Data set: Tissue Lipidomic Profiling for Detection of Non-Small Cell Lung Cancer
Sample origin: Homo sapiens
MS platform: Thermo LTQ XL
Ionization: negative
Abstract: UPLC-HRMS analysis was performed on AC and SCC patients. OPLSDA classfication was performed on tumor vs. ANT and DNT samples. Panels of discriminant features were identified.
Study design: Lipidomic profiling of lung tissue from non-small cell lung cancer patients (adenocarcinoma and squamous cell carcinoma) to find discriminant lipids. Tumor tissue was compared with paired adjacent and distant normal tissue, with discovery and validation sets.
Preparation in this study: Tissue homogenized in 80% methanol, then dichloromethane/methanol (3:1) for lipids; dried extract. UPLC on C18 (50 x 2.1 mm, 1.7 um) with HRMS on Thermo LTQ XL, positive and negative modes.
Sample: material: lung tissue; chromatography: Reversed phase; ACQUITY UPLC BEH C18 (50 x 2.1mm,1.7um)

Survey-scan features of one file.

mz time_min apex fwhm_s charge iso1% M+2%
185.1170 14.44 3.1e4 85 - - -
1024.7582 14.46 6.7e4 17 - - -
1085.7754 14.46 4.6e4 23 - - -
159.9742 14.46 3.4e4 45 - - -
180.8582 14.46 3.1e4 9 - - -
193.0286 14.46 3.0e4 35 - - -
1004.7677 14.47 1.7e5 14 - - -
1099.7781 14.47 1.3e5 13 1 65 -
954.7516 14.51 1.3e5 12 1 63 -
1030.7830 14.51 5.8e4 15 - - -
928.7346 14.51 4.6e4 14 - - -
834.6772 14.51 2.6e4 7 - - -
960.5280 14.51 2.5e4 21 - - -
876.7059 14.53 2.6e5 13 1 57 19
980.7677 14.53 1.8e5 12 1 54 -
725.6406 14.53 1.4e5 10 1 43 -
902.7197 14.53 1.2e5 15 - - -
740.6759 14.53 5.1e4 12 - - -
808.6627 14.53 4.5e4 9 - - -
117.0541 14.53 2.7e4 52 - - -
776.6372 14.55 4.7e5 10 1 51 -
713.6352 14.55 2.7e5 24 1 45 10
698.6211 14.55 2.2e5 9 1 59 34
812.6530 14.55 1.8e5 13 1 48 21
838.6684 14.55 1.2e5 12 1 45 -
1005.7705 14.55 1.2e5 14 1 76 -
778.5570 14.55 6.7e4 37 1 56 -
650.6434 14.55 3.8e4 9 - - -
118.0394 14.55 3.0e4 28 - - -
700.4995 14.55 2.6e4 16 - - -
686.6242 14.57 4.1e5 9 1 46 38
786.6365 14.57 8.2e4 8 1 56 -
1061.7755 14.57 6.4e4 21 1 65 -
806.6475 14.57 4.4e4 13 - - -
1031.7858 14.57 4.4e4 10 - - -
1050.7723 14.57 4.2e4 19 - - -
900.6661 14.57 4.0e4 19 - - -
109.0391 14.57 3.7e4 97 - - -
878.5122 14.57 3.4e4 23 - - -
134.0344 14.61 5.3e4 174 - - -
